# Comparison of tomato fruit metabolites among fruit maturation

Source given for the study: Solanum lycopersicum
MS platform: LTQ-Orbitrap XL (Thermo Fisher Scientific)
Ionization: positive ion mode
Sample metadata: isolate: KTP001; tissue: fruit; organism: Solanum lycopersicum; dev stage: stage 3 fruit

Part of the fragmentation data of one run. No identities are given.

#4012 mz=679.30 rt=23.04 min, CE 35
big peaks (> 50 %): 647.14 | mid-size peaks (10–50 %): 522.11 | small peaks (≤ 10 %): 401.17 / 432.99 / 464.17 / 490.22 / 507.62 / 508.23 / 514.15 / 603.25 / 611.13 / 619.14 / 629.14 / 643.15 / 661.06

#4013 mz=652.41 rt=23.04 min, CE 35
big peaks (> 50 %): 592.31 | small peaks (≤ 10 %): 545.23 / 574.39 / 634.38

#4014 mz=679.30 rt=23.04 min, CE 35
big peaks (> 50 %): 647.34 / 648.18 | mid-size peaks (10–50 %): 522.15 / 523.11 / 630.16 | small peaks (≤ 10 %): 401.18 / 402.12 / 433.16 / 464.17 / 465.26 / 490.08 / 491.25 / 508.08 / 509.00 / 515.20 / 525.90 / 588.24 / 603.19 / 604.28 / 611.13 / 612.24 / 619.13 / 620.23 / 629.18 / 643.28 / 644.26 / 661.12 / 662.09

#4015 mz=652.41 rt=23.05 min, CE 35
big peaks (> 50 %): 593.33 | mid-size peaks (10–50 %): 592.52 / 635.21 | small peaks (≤ 10 %): 546.31 / 574.78 / 575.47

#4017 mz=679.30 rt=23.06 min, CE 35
big peaks (> 50 %): 647.17 | mid-size peaks (10–50 %): 522.07 | small peaks (≤ 10 %): 401.11 / 432.96 / 464.18 / 490.12 / 507.51 / 508.12 / 514.18 / 587.23 / 603.13 / 611.21 / 619.09 / 629.12 / 643.13 / 661.12

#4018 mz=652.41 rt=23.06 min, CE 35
big peaks (> 50 %): 592.31 | small peaks (≤ 10 %): 545.26 / 574.39 / 634.32

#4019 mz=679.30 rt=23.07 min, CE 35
big peaks (> 50 %): 648.19 | mid-size peaks (10–50 %): 522.11 / 523.21 / 630.14 / 644.17 / 647.38 | small peaks (≤ 10 %): 401.04 / 402.15 / 434.03 / 464.13 / 465.21 / 490.14 / 491.07 / 507.95 / 509.00 / 514.11 / 515.07 / 604.22 / 611.39 / 612.24 / 619.22 / 620.17 / 629.13 / 643.13 / 661.38 / 662.22

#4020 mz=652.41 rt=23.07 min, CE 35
big peaks (> 50 %): 593.33 | mid-size peaks (10–50 %): 592.57 / 635.23 | small peaks (≤ 10 %): 546.47 / 575.32

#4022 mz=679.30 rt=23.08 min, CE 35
big peaks (> 50 %): 647.15 | mid-size peaks (10–50 %): 522.13 | small peaks (≤ 10 %): 401.22 / 433.09 / 464.14 / 490.07 / 508.10 / 526.17 / 587.21 / 603.23 / 611.18 / 619.11 / 629.13 / 643.11 / 661.12

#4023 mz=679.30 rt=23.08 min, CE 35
big peaks (> 50 %): 648.20 | mid-size peaks (10–50 %): 522.15 / 523.21 / 630.23 / 647.39 | small peaks (≤ 10 %): 401.09 / 402.20 / 433.19 / 434.19 / 464.21 / 465.18 / 490.12 / 491.21 / 508.07 / 509.14 / 515.15 / 588.26 / 603.36 / 604.23 / 611.50 / 612.22 / 619.30 / 620.21 / 629.13 / 643.31 / 644.31 / 661.44 / 662.24

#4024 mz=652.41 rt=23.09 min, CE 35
big peaks (> 50 %): 592.34 | small peaks (≤ 10 %): 545.36 / 574.30 / 634.33

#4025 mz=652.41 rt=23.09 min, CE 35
big peaks (> 50 %): 593.40 | mid-size peaks (10–50 %): 592.57 | small peaks (≤ 10 %): 546.41 / 574.53 / 575.42 / 634.53 / 635.30

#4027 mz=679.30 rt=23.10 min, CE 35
big peaks (> 50 %): 647.08 | mid-size peaks (10–50 %): 522.18 | small peaks (≤ 10 %): 401.10 / 433.05 / 464.21 / 490.13 / 508.05 / 514.15 / 587.22 / 603.23 / 611.11 / 619.23 / 629.21 / 643.18 / 661.03

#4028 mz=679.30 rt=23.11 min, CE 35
big peaks (> 50 %): 648.19 | mid-size peaks (10–50 %): 522.31 / 523.16 / 644.16 / 647.35 | small peaks (≤ 10 %): 401.07 / 402.17 / 433.04 / 434.13 / 464.18 / 465.29 / 490.15 / 491.22 / 508.05 / 509.00 / 527.27 / 603.16 / 604.21 / 611.21 / 612.22 / 619.11 / 620.21 / 629.30 / 630.19 / 643.16 / 662.24

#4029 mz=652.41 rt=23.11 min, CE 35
big peaks (> 50 %): 592.34 | small peaks (≤ 10 %): 545.33 / 574.27 / 634.28

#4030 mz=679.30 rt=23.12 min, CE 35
big peaks (> 50 %): 649.19 | mid-size peaks (10–50 %): 523.30 / 524.15 / 631.17 / 648.48 | small peaks (≤ 10 %): 401.15 / 402.15 / 403.20 / 464.17 / 465.21 / 466.29 / 490.08 / 491.06 / 492.19 / 508.04 / 509.07 / 510.09 / 522.24 / 589.28 / 604.46 / 605.31 / 612.35 / 613.28 / 620.10 / 621.19 / 630.13 / 644.58 / 645.22 / 647.67 / 662.53 / 663.28

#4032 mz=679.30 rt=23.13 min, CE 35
big peaks (> 50 %): 647.11 | mid-size peaks (10–50 %): 522.10 | small peaks (≤ 10 %): 401.14 / 433.09 / 464.20 / 490.11 / 508.04 / 514.17 / 526.04 / 587.17 / 603.28 / 611.25 / 619.17 / 629.15 / 643.25 / 661.07

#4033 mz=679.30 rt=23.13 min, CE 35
big peaks (> 50 %): 647.34 / 648.17 | mid-size peaks (10–50 %): 522.10 / 523.17 / 630.15 / 644.19 | small peaks (≤ 10 %): 401.11 / 402.21 / 433.24 / 464.20 / 465.25 / 490.07 / 491.14 / 508.01 / 509.04 / 514.38 / 588.21 / 603.11 / 604.23 / 611.20 / 612.22 / 619.11 / 620.14 / 629.10 / 643.16 / 661.25 / 662.15

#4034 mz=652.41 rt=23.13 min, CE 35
big peaks (> 50 %): 592.37 | small peaks (≤ 10 %): 435.22 / 545.33 / 574.32 / 577.19 / 634.27

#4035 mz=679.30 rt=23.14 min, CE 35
big peaks (> 50 %): 649.18 | mid-size peaks (10–50 %): 523.17 / 524.20 / 631.21 / 648.47 | small peaks (≤ 10 %): 401.29 / 402.07 / 403.08 / 434.12 / 464.26 / 465.29 / 466.30 / 490.17 / 491.27 / 492.16 / 508.16 / 509.06 / 510.02 / 516.25 / 522.35 / 589.21 / 604.49 / 605.31 / 612.54 / 613.21 / 620.32 / 621.22 / 630.05 / 644.28 / 645.17 / 647.67 / 662.29 / 663.14

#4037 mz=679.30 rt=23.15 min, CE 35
big peaks (> 50 %): 647.14 | mid-size peaks (10–50 %): 522.11 | small peaks (≤ 10 %): 401.15 / 433.05 / 464.14 / 490.15 / 508.04 / 587.20 / 603.18 / 611.15 / 619.19 / 629.17 / 643.07 / 661.16

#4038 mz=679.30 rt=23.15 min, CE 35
big peaks (> 50 %): 647.40 / 648.18 | mid-size peaks (10–50 %): 522.10 / 523.12 / 630.21 / 644.23 | small peaks (≤ 10 %): 401.06 / 402.14 / 433.06 / 464.37 / 465.23 / 490.16 / 491.15 / 508.02 / 509.06 / 515.06 / 603.31 / 604.27 / 611.06 / 612.22 / 619.17 / 620.22 / 629.16 / 643.18 / 661.23 / 662.20

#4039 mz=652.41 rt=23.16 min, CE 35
big peaks (> 50 %): 592.27 | small peaks (≤ 10 %): 545.34 / 574.29 / 577.11 / 634.24

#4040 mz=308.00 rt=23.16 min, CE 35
big peaks (> 50 %): 279.86 / 307.89 | mid-size peaks (10–50 %): 201.78 / 243.93 / 265.82 | small peaks (≤ 10 %): 122.92 / 174.84 / 179.11 / 180.09 / 207.97 / 209.01 / 237.87 / 245.05 / 262.51 / 267.06 / 271.98 / 273.06 / 280.96 / 290.02 / 290.83

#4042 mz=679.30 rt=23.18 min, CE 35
big peaks (> 50 %): 647.18 | mid-size peaks (10–50 %): 522.21 | small peaks (≤ 10 %): 401.13 / 433.15 / 464.16 / 490.05 / 508.10 / 514.10 / 587.17 / 603.17 / 611.27 / 619.19 / 629.09 / 643.07 / 661.16

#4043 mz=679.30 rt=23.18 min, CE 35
big peaks (> 50 %): 648.18 | mid-size peaks (10–50 %): 522.17 / 523.16 / 647.44 | small peaks (≤ 10 %): 401.06 / 402.11 / 432.97 / 434.00 / 464.20 / 465.12 / 490.06 / 491.21 / 508.02 / 508.99 / 515.13 / 588.28 / 604.21 / 611.22 / 612.26 / 619.73 / 620.43 / 629.44 / 630.18 / 643.41 / 644.16 / 662.07

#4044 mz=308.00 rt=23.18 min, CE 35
big peaks (> 50 %): 279.89 / 307.90 | mid-size peaks (10–50 %): 201.86 / 243.95 / 265.79 | small peaks (≤ 10 %): 174.92 / 178.98 / 180.09 / 208.07 / 209.00 / 237.95 / 239.90 / 244.99 / 261.95 / 267.06 / 271.92 / 280.95 / 289.96 / 290.95

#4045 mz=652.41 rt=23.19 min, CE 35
big peaks (> 50 %): 592.36 | small peaks (≤ 10 %): 545.30 / 574.29 / 634.35

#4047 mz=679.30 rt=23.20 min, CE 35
big peaks (> 50 %): 647.15 | mid-size peaks (10–50 %): 522.13 | small peaks (≤ 10 %): 371.16 / 401.19 / 433.05 / 464.20 / 490.11 / 508.00 / 587.19 / 603.22 / 611.20 / 619.17 / 629.17 / 643.09 / 661.14

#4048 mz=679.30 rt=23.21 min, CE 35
big peaks (> 50 %): 648.15 | mid-size peaks (10–50 %): 522.14 / 523.10 / 647.36 | small peaks (≤ 10 %): 401.17 / 402.11 / 433.07 / 464.12 / 465.18 / 490.13 / 491.18 / 508.03 / 509.00 / 588.25 / 603.21 / 604.24 / 612.22 / 619.15 / 620.23 / 629.30 / 630.18 / 643.26 / 644.17 / 661.40 / 662.11

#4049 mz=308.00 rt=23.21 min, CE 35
big peaks (> 50 %): 279.95 / 307.91 | mid-size peaks (10–50 %): 201.87 / 243.93 / 265.88 | small peaks (≤ 10 %): 174.93 / 179.77 / 208.00 / 208.97 / 215.93 / 222.88 / 244.91 / 263.07 / 266.96 / 272.76 / 281.03 / 290.00 / 290.95 / 298.80

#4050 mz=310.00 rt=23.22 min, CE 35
big peaks (> 50 %): 281.92 / 309.88 | mid-size peaks (10–50 %): 243.93 / 245.97 / 267.87 | small peaks (≤ 10 %): 113.87 / 174.83 / 176.86 / 201.90 / 203.93 / 207.98 / 208.94 / 209.97 / 218.12 / 224.90 / 245.27 / 247.04 / 263.95 / 264.88 / 269.06 / 273.95 / 275.02 / 282.86 / 291.36 / 292.18

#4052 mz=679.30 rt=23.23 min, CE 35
big peaks (> 50 %): 647.14 | mid-size peaks (10–50 %): 522.07 | small peaks (≤ 10 %): 401.02 / 433.04 / 464.14 / 490.10 / 507.48 / 508.15 / 514.08 / 526.17 / 587.12 / 603.13 / 611.13 / 619.21 / 629.14 / 643.06 / 661.12

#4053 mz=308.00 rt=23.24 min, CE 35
big peaks (> 50 %): 279.94 / 307.93 | mid-size peaks (10–50 %): 201.89 / 243.91 / 265.77 | small peaks (≤ 10 %): 174.84 / 178.77 / 179.88 / 208.05 / 208.99 / 215.94 / 245.02 / 262.31 / 263.21 / 266.90 / 272.27 / 281.08 / 289.96 / 290.95

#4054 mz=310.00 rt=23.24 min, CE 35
big peaks (> 50 %): 281.97 / 309.96 | mid-size peaks (10–50 %): 243.88 / 245.96 / 267.79 | small peaks (≤ 10 %): 113.94 / 176.79 / 201.86 / 203.88 / 207.99 / 208.93 / 211.03 / 224.95 / 239.57 / 245.04 / 246.95 / 252.07 / 274.27 / 282.99 / 291.40 / 292.01 / 293.08

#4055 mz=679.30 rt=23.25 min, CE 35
big peaks (> 50 %): 648.18 | mid-size peaks (10–50 %): 522.12 / 523.16 / 630.10 / 647.31 | small peaks (≤ 10 %): 401.09 / 402.12 / 432.98 / 464.19 / 465.28 / 490.13 / 491.18 / 507.96 / 509.00 / 515.10 / 603.17 / 604.22 / 611.49 / 612.30 / 619.48 / 620.26 / 629.03 / 643.18 / 644.21 / 661.66 / 662.28

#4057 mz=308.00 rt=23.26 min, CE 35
big peaks (> 50 %): 279.90 / 307.99 | mid-size peaks (10–50 %): 201.90 / 243.91 / 265.83 | small peaks (≤ 10 %): 174.93 / 179.11 / 179.97 / 207.97 / 208.98 / 215.95 / 222.85 / 230.03 / 237.76 / 244.98 / 261.94 / 262.99 / 267.08 / 272.14 / 273.06 / 280.96 / 290.07 / 291.09 / 298.84

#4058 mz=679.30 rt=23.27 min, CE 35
big peaks (> 50 %): 647.11 | mid-size peaks (10–50 %): 522.10 | small peaks (≤ 10 %): 401.15 / 433.06 / 464.13 / 490.11 / 507.99 / 514.08 / 526.15 / 587.17 / 603.22 / 611.20 / 618.99 / 629.22 / 643.16 / 661.08

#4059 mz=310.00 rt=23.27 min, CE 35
big peaks (> 50 %): 281.88 / 309.93 | mid-size peaks (10–50 %): 243.97 / 245.93 / 267.83 | small peaks (≤ 10 %): 113.92 / 176.87 / 180.07 / 201.93 / 203.86 / 207.94 / 208.94 / 209.94 / 224.89 / 239.87 / 245.08 / 247.07 / 264.06 / 265.02 / 268.96 / 282.99 / 292.05

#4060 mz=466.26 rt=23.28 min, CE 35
big peaks (> 50 %): 294.79 | mid-size peaks (10–50 %): 258.81 / 276.85 / 317.02 / 329.98 | small peaks (≤ 10 %): 136.97 / 144.80 / 153.96 / 162.88 / 192.96 / 198.93 / 216.89 / 223.06 / 240.87 / 263.11 / 281.10 / 299.04 / 311.96 / 312.80 / 430.60 / 448.21
